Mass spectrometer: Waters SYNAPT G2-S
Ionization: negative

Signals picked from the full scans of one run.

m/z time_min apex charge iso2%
525.104 5.26 4.6e2 - -
469.171 5.26 4.0e2 - -
271.166 5.26 3.0e2 - -
355.102 5.32 2.0e3 1 -
561.053 5.32 1.7e3 - -
515.057 5.32 1.6e3 - -
219.064 5.32 1.4e3 - -
625.999 5.32 9.4e2 - -
181.123 5.32 7.3e2 - -
323.050 5.32 7.2e2 - -
100.934 5.32 3.2e2 - -
413.216 5.38 2.2e3 - -
333.092 5.38 1.8e3 - -
403.159 5.38 1.7e3 - -
327.075 5.38 8.1e2 - -
271.874 5.38 2.9e2 - -
145.930 5.46 2.0e3 - -
443.189 5.46 1.8e3 - -
149.061 5.46 1.6e3 - -
239.902 5.46 1.5e3 - -
248.959 5.46 1.3e3 - -
239.091 5.46 1.3e3 - -
235.925 5.46 1.1e3 - -
459.089 5.46 1.0e3 - -
441.156 5.51 1.1e3 - -
195.912 5.51 9.1e2 - -
316.947 5.51 7.0e2 - -
180.972 5.51 6.5e2 - -
289.884 5.51 6.5e2 - -
242.943 5.51 6.3e2 - -
167.918 5.51 5.0e2 - -
419.189 5.51 4.2e2 - -
207.931 5.51 3.7e2 - -
153.091 5.59 1.7e3 - -
451.155 5.59 1.6e3 - -
205.087 5.59 1.3e3 - -
281.149 5.59 1.3e3 - -
269.100 5.59 1.2e3 - -
243.879 5.59 6.6e2 - -
329.871 5.59 2.4e2 - -
341.156 5.65 1.8e3 - -
320.152 5.65 1.8e3 - -
207.102 5.65 1.4e3 - -
265.143 5.65 7.7e2 - -
261.074 5.65 3.3e2 - -
181.086 5.73 1.3e3 - -
273.043 5.73 1.0e3 - -
365.195 5.73 9.0e2 - -
301.200 5.73 4.3e2 - -
118.927 5.73 2.3e2 - -
217.017 5.79 2.2e3 - -
229.144 5.79 1.5e3 - -
451.120 5.79 1.3e3 - -
435.127 5.79 6.6e2 - -
453.135 5.85 2.3e3 - -
289.066 5.85 1.7e3 - -
353.086 5.85 1.3e3 - -
397.147 5.85 1.0e3 - -
247.095 5.85 7.0e2 - -
283.049 5.85 6.6e2 - -
499.174 5.85 5.7e2 - -
253.106 5.93 1.3e3 - -
515.209 5.93 1.1e3 - -
207.065 5.93 8.7e2 - -
317.196 5.93 8.3e2 - -
251.089 5.93 6.2e2 - -
343.138 5.93 5.3e2 - -
391.159 5.99 2.0e3 - -
483.182 5.99 2.0e3 - -
309.131 5.99 1.3e3 - -
284.150 5.99 1.2e3 - -
445.169 6.07 2.3e3 - -
429.136 6.07 2.3e3 - -
349.148 6.07 1.3e3 - -
457.167 6.13 1.5e3 - -
363.202 6.13 1.2e3 - -
444.192 6.13 1.1e3 - -
433.150 6.13 9.6e2 - -
348.148 6.13 9.6e2 - -
481.200 6.13 8.4e2 - -
477.134 6.13 7.8e2 - -
285.169 6.21 2.5e3 - -
235.133 6.21 2.4e3 - -
545.257 6.21 2.2e3 - -
297.133 6.21 2.2e3 - -
399.162 6.21 2.1e3 - -
499.214 6.21 1.9e3 - -
456.160 6.21 1.9e3 - -
547.273 6.21 1.7e3 - -
247.073 6.21 1.6e3 - -
336.147 6.21 1.6e3 - -
395.187 6.21 1.0e3 - -
479.153 6.21 9.9e2 - -
238.077 6.21 7.4e2 - -
337.091 6.27 2.2e3 - -
473.201 6.27 2.0e3 - -
257.175 6.27 1.8e3 - -
463.217 6.27 1.4e3 - -
447.162 6.33 2.5e3 - -
459.185 6.33 2.4e3 - -
485.199 6.33 1.2e3 - -
360.147 6.33 7.2e2 - -
429.192 6.41 2.2e3 - -
423.163 6.41 2.1e3 - -
397.185 6.41 2.0e3 - -
465.174 6.41 1.8e3 - -
459.202 6.41 1.3e3 - -
359.206 6.41 9.9e2 - -
355.174 6.41 9.3e2 - -
299.148 6.47 2.4e3 - -
359.169 6.47 2.0e3 - -
531.277 6.47 1.8e3 - -
525.230 6.47 1.7e3 - -
547.214 6.47 1.6e3 - -
320.142 6.47 1.5e3 - -
357.190 6.47 7.6e2 - -
295.153 6.55 2.2e3 - -
649.366 6.55 2.1e3 - -
627.336 6.55 2.0e3 - -
489.231 6.55 1.8e3 - -
435.162 6.55 9.5e2 - -
385.221 6.55 8.3e2 - -
383.206 6.55 7.9e2 - -
477.174 6.55 6.2e2 - -
311.149 6.61 2.4e3 - -
327.217 6.61 2.3e3 - -
367.175 6.61 2.1e3 - -
267.159 6.61 2.1e3 - -
385.186 6.61 2.0e3 - -
533.293 6.61 1.9e3 - -
513.231 6.61 1.7e3 - -
487.215 6.61 1.6e3 - -
379.211 6.61 1.4e3 - -
207.102 6.61 1.2e3 - -
685.265 6.61 1.1e3 - -
373.186 6.61 1.1e3 - -
103.004 6.61 1.1e3 - -
157.014 6.61 1.0e3 - -
279.159 6.61 9.2e2 - -
553.252 6.61 8.6e2 - -
283.190 6.61 8.5e2 - -
491.210 6.69 2.3e3 - -
581.293 6.69 2.2e3 - -
481.166 6.69 2.0e3 - -
325.164 6.69 1.4e3 - -
237.149 6.69 1.4e3 - -
281.174 6.69 1.2e3 - -
131.035 6.69 1.1e3 - -
280.621 6.69 1.0e3 - -
371.243 6.69 9.9e2 - -
497.235 6.69 7.9e2 - -
555.278 6.69 7.6e2 - -
329.195 6.69 6.9e2 - -
515.245 6.69 5.7e2 - -
373.258 6.69 5.2e2 - -
315.180 6.75 2.3e3 - -
281.139 6.75 2.2e3 - -
469.201 6.75 1.8e3 - -
369.226 6.75 1.7e3 - -
309.169 6.75 1.2e3 - -
239.164 6.75 1.1e3 - -
307.154 6.75 8.2e2 - -
501.267 6.75 7.6e2 - -
449.235 6.75 6.7e2 - -
317.158 6.81 1.6e3 - -
343.212 6.81 9.5e2 - -
453.247 6.81 7.6e2 - -
133.015 6.81 6.7e2 - -
391.232 6.89 2.2e3 - -
279.124 6.89 2.2e3 - -
519.315 6.89 2.2e3 - -
162.023 6.89 2.1e3 - -
563.282 6.89 1.7e3 - -
346.168 6.89 1.5e3 - -
337.163 6.89 1.2e3 - -
313.200 6.89 8.3e2 - -
241.181 6.89 7.1e2 - -
193.123 6.95 1.8e3 - -
209.118 6.95 1.7e3 - -
225.068 6.95 1.7e3 - -
239.076 6.95 1.6e3 - -
327.179 6.95 1.6e3 - -
475.254 6.95 1.6e3 - -
517.298 6.95 1.5e3 - -
507.258 6.95 1.5e3 - -
311.185 6.95 1.0e3 - -
485.273 6.95 9.2e2 - -
261.111 6.95 9.1e2 - -
465.172 6.95 7.7e2 - -
399.198 6.95 5.8e2 - -
402.194 7.03 2.3e3 - -
453.209 7.03 1.5e3 - -
477.268 7.03 9.4e2 - -
323.185 7.03 8.9e2 - -
301.200 7.03 8.6e2 - -
429.247 7.03 7.4e2 - -
557.255 7.03 5.0e2 - -
283.154 7.09 2.0e3 - -
341.195 7.09 1.9e3 - -
499.252 7.09 1.8e3 - -
